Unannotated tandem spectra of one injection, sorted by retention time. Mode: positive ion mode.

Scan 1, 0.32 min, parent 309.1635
81.0697 <42>; 95.0855 <40>; 127.0724 <249>; 136.0615 <169>
139.0724 <999>; 151.0723 <545>; 171.0985 <150>; 174.9913 <61>
183.0985 <182>; 184.0631 <54>; 193.0010 <65>; 207.0640 <52>
209.0327 <55>; 212.9715 <86>; 226.9511 <62>; 230.9819 <99>
245.0447 <40>; 265.1064 <42>

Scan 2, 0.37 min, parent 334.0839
130.9789 <33>; 139.0725 <28>; 148.9897 <30>; 158.9735 <116>
174.9912 <38>; 176.9841 <63>; 193.0016 <48>; 252.0304 <64>
270.0417 <788>; 271.0448 <68>; 288.0522 <999>; 289.0555 <71>
292.0658 <35>; 293.0576 <816>; 294.0605 <89>; 311.0681 <175>
319.1534 <23>; 334.0826 <45>

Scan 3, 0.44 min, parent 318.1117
86.0963 <23>; 95.0491 <19>; 107.0855 <13>; 211.0640 <29>
216.1229 <22>; 217.1259 <34>; 229.0743 <42>; 236.0596 <33>
246.0889 <20>; 254.0690 <93>; 272.0799 <999>; 273.0843 <56>
277.0305 <52>; 278.0492 <13>; 290.0906 <275>; 291.0937 <19>
295.0970 <46>; 301.1418 <26>

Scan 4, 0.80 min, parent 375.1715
69.0698 <13>; 90.9471 <11>; 149.0543 <20>; 161.0541 <147>
173.0542 <11>; 193.0814 <15>; 205.0805 <471>; 206.0822 <16>
237.0851 <13>; 237.1068 <178>; 249.1066 <999>; 250.1096 <65>
272.0801 <39>; 333.1496 <18>; 334.1566 <59>; 335.1649 <132>
352.0360 <11>; 375.1693 <51>

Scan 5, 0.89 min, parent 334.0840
158.9737 <129>; 167.9740 <13>; 176.9841 <65>; 224.0368 <23>
252.0304 <80>; 270.0418 <826>; 271.0444 <63>; 288.0523 <999>
289.0557 <77>; 293.0577 <867>; 294.0611 <77>; 311.0682 <234>
312.0725 <21>; 334.0841 <52>

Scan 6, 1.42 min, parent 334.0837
158.9734 <120>; 167.9734 <13>; 176.9840 <69>; 224.0357 <19>
252.0305 <85>; 270.0416 <788>; 271.0443 <56>; 283.0124 <11>
287.0335 <14>; 288.0521 <999>; 289.0542 <73>; 293.0575 <912>
294.0612 <80>; 299.0340 <12>; 311.0679 <243>; 312.0709 <19>
334.0837 <53>

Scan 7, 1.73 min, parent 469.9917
218.9742 <19>; 226.9815 <12>; 235.9765 <33>; 236.9845 <33>
320.0133 <16>; 345.9913 <999>; 346.9948 <122>; 364.0015 <265>
365.0056 <48>; 382.0114 <13>; 407.0760 <15>; 407.9913 <249>
408.9956 <54>; 426.0010 <32>; 469.9918 <344>

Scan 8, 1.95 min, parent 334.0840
121.0278 <19>; 137.0454 <16>; 158.9736 <109>; 165.0879 <16>
176.9839 <66>; 224.0362 <18>; 252.0300 <83>; 270.0417 <814>
271.0451 <55>; 283.0110 <20>; 287.0578 <16>; 288.0522 <999>
289.0547 <70>; 293.0576 <876>; 294.0608 <86>; 311.0681 <243>
312.0712 <21>; 334.0836 <52>

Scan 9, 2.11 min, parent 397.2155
120.0442 <36>; 121.0281 <47>; 139.0723 <230>; 141.0880 <117>
151.0723 <442>; 153.0879 <455>; 161.1327 <28>; 163.0724 <21>
165.0880 <717>; 171.0990 <21>; 181.0828 <156>; 183.0986 <432>
193.0827 <39>; 195.0986 <999>; 196.1015 <54>; 215.1245 <20>
227.1247 <375>; 333.1633 <314>

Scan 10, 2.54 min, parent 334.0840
95.0489 <24>; 121.0645 <33>; 151.0727 <27>; 153.0882 <31>
158.9736 <99>; 165.0877 <25>; 176.9839 <53>; 252.0301 <72>
270.0418 <691>; 271.0452 <40>; 288.0522 <803>; 289.0553 <48>
293.0576 <999>; 294.0614 <83>; 311.0681 <270>; 312.0699 <33>
317.0744 <36>; 334.0841 <102>

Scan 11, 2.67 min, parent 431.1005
183.0326 <27>; 191.0375 <11>; 201.0432 <51>; 209.0481 <39>
214.1071 <13>; 227.0588 <15>; 235.0266 <78>; 253.0379 <999>
254.0414 <64>; 271.0484 <730>; 272.0523 <52>; 276.0537 <66>
294.0644 <22>; 431.1003 <191>

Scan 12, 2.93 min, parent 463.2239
153.0881 <24>; 161.0543 <19>; 165.0881 <12>; 175.0698 <11>
205.0804 <265>; 237.1065 <106>; 249.1065 <999>; 250.1092 <55>
261.1065 <33>; 281.1328 <39>; 293.1327 <58>; 309.9758 <21>
325.1589 <17>; 358.1443 <14>; 431.1984 <20>; 463.2241 <313>

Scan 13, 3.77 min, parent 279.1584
81.0697 <321>; 95.0853 <310>; 107.0853 <252>; 109.0646 <438>
123.0802 <620>; 137.0594 <668>; 147.0801 <235>; 151.0750 <347>
177.0906 <267>; 215.1427 <234>; 217.0854 <426>; 219.0643 <350>
225.1268 <404>; 243.0650 <247>; 243.1374 <999>; 261.0745 <528>
261.1477 <623>; 279.1561 <553>

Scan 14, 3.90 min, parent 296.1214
69.0335 <146>; 193.0493 <67>; 203.1076 <197>; 205.0857 <177>
213.0921 <101>; 217.0856 <500>; 218.0891 <122>; 219.1017 <69>
229.0856 <100>; 231.0983 <165>; 241.0859 <409>; 242.0893 <113>
257.0804 <164>; 259.0904 <999>; 260.0988 <221>; 277.1038 <497>
278.1096 <134>; 296.1206 <112>

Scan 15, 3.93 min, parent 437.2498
125.0207 <11>; 289.1760 <6>; 291.1693 <16>; 292.1719 <5>
317.1714 <76>; 318.1742 <11>; 319.1872 <9>; 357.2024 <19>
373.1979 <14>; 383.1812 <7>; 401.1923 <120>; 402.1955 <20>
405.2275 <7>; 418.1872 <6>; 419.2013 <309>; 420.2049 <49>
437.2552 <999>

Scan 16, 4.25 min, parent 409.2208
81.0697 <238>; 93.0697 <373>; 95.0853 <408>; 107.0853 <352>
119.0853 <225>; 121.0645 <604>; 121.1009 <244>; 123.0437 <412>
123.0801 <331>; 135.1165 <251>; 139.0387 <274>; 145.1008 <347>
153.0542 <999>; 173.1320 <296>; 201.1269 <413>; 219.1374 <895>
341.1737 <261>; 409.2175 <525>

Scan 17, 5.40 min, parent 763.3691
261.1149 <95>; 277.0871 <31>; 279.1261 <864>; 280.1295 <77>
291.1263 <40>; 297.1366 <316>; 302.1420 <95>; 355.1568 <33>
385.1972 <47>; 401.1622 <438>; 402.1649 <51>; 417.1336 <48>
419.1729 <999>; 420.1764 <131>; 437.1836 <33>; 442.1890 <175>
443.1909 <27>; 763.3690 <469>

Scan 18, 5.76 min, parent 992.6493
74.0599 <10>; 81.0697 <25>; 83.0853 <12>; 95.0853 <26>
109.1009 <16>; 121.1010 <13>; 250.2523 <11>; 262.2524 <17>
280.2628 <126>; 281.2669 <11>; 298.2732 <140>; 299.2762 <13>
316.2836 <999>; 317.2869 <91>; 630.3811 <148>; 631.3840 <70>
632.3872 <19>

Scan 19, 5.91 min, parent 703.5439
56.0497 <14>; 60.0445 <551>; 74.0599 <15>; 81.0697 <17>
83.0853 <13>; 95.0853 <21>; 97.1010 <12>; 177.0880 <15>
207.0983 <14>; 252.2685 <16>; 264.2682 <18>; 270.2786 <20>
282.2785 <171>; 283.2831 <18>; 300.2889 <183>; 301.2923 <23>
318.2994 <999>; 319.3027 <108>

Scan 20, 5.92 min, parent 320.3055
56.0497 <44>; 57.0701 <21>; 60.0445 <999>; 61.0416 <25>
61.0479 <145>; 69.0698 <22>; 74.0599 <25>; 81.0698 <22>
83.0854 <23>; 95.0854 <26>; 253.2716 <25>; 265.2717 <36>
271.2820 <37>; 283.2820 <215>; 284.2856 <40>; 301.2924 <220>
302.2954 <47>; 320.3055 <118>

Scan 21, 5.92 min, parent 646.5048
60.0446 <564>; 81.0699 <27>; 83.0854 <19>; 95.0854 <28>
270.2787 <26>; 280.2629 <131>; 282.2787 <158>; 298.2736 <21>
300.2891 <187>; 301.2928 <21>; 311.2034 <60>; 318.2995 <999>
319.3029 <101>; 329.2134 <62>; 333.2029 <27>; 334.2076 <22>
335.2148 <53>; 353.2166 <28>

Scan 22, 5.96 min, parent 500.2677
95.0854 <22>; 109.1012 <47>; 119.0854 <26>; 120.0441 <28>
145.1009 <53>; 159.1164 <31>; 176.9921 <25>; 187.1480 <94>
195.0026 <999>; 201.1634 <71>; 298.1404 <61>; 306.2783 <36>
327.1951 <32>; 345.2052 <114>; 363.2148 <31>; 437.1145 <24>
469.2911 <25>; 500.2676 <160>

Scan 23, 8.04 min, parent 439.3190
69.0698 <329>; 81.0697 <396>; 83.0854 <131>; 93.0697 <141>
95.0853 <389>; 107.0853 <226>; 109.1010 <344>; 121.1010 <215>
123.1166 <264>; 133.1009 <127>; 135.1165 <214>; 149.1322 <221>
165.0907 <999>; 181.0856 <224>; 203.1063 <158>; 205.1219 <146>
421.3106 <151>; 439.3169 <517>

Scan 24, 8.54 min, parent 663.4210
315.1924 <13>; 333.2025 <30>; 439.2010 <17>; 495.2641 <26>
505.3633 <13>; 523.3745 <999>; 524.3777 <167>; 663.4199 <837>

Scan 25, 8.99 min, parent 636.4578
67.0542 <20>; 81.0697 <35>; 95.0853 <32>; 109.0647 <25>
137.0595 <46>; 165.1271 <21>; 262.1170 <22>; 277.2159 <18>
306.2782 <30>; 311.2935 <25>; 313.1766 <209>; 314.1802 <23>
315.1918 <20>; 331.1870 <704>; 332.1905 <79>; 333.2026 <69>
573.4496 <44>; 636.4574 <999>

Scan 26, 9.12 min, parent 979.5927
81.0697 <6>; 95.0852 <5>; 185.0415 <7>; 259.0781 <7>
306.2780 <32>; 307.2815 <6>; 347.0935 <23>; 365.1041 <7>
375.2501 <6>; 421.1301 <8>; 537.3018 <340>; 538.3051 <54>
575.5017 <8>; 699.3526 <429>; 700.3559 <82>; 817.5392 <49>
818.5439 <14>; 979.5919 <999>

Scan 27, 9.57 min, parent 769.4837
67.0542 <33>; 69.0697 <27>; 71.0855 <18>; 81.0697 <45>
83.0854 <18>; 93.0698 <23>; 95.0853 <44>; 109.1009 <35>
121.1009 <18>; 163.0362 <19>; 195.0025 <120>; 306.2787 <26>
313.2740 <19>; 325.0884 <999>; 326.0917 <90>; 334.1634 <32>
513.2440 <20>; 769.4820 <453>

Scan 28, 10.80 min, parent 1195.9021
163.0360 <35>; 469.3997 <205>; 470.4031 <40>; 608.4999 <35>
609.4447 <999>; 610.4482 <231>

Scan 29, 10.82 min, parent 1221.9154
163.0362 <63>; 469.4003 <109>; 470.4030 <20>; 495.4158 <322>
496.4198 <86>; 609.4461 <389>; 610.4499 <72>; 635.4622 <999>
636.4655 <337>; 637.4680 <19>

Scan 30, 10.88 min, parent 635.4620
163.0361 <104>; 495.4157 <490>; 496.4191 <74>; 635.4620 <999>

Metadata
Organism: Alternaria
MS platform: Q Exactive
Preparation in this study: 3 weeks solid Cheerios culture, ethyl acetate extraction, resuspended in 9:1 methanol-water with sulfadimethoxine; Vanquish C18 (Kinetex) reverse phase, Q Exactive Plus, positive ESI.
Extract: ethyl acetate
Material: fungal culture extract
Method: C18 reverse phase, positive ESI, Q Exactive
Time: 3 weeks
Project: Chemical and Genetic Fungal Diversity
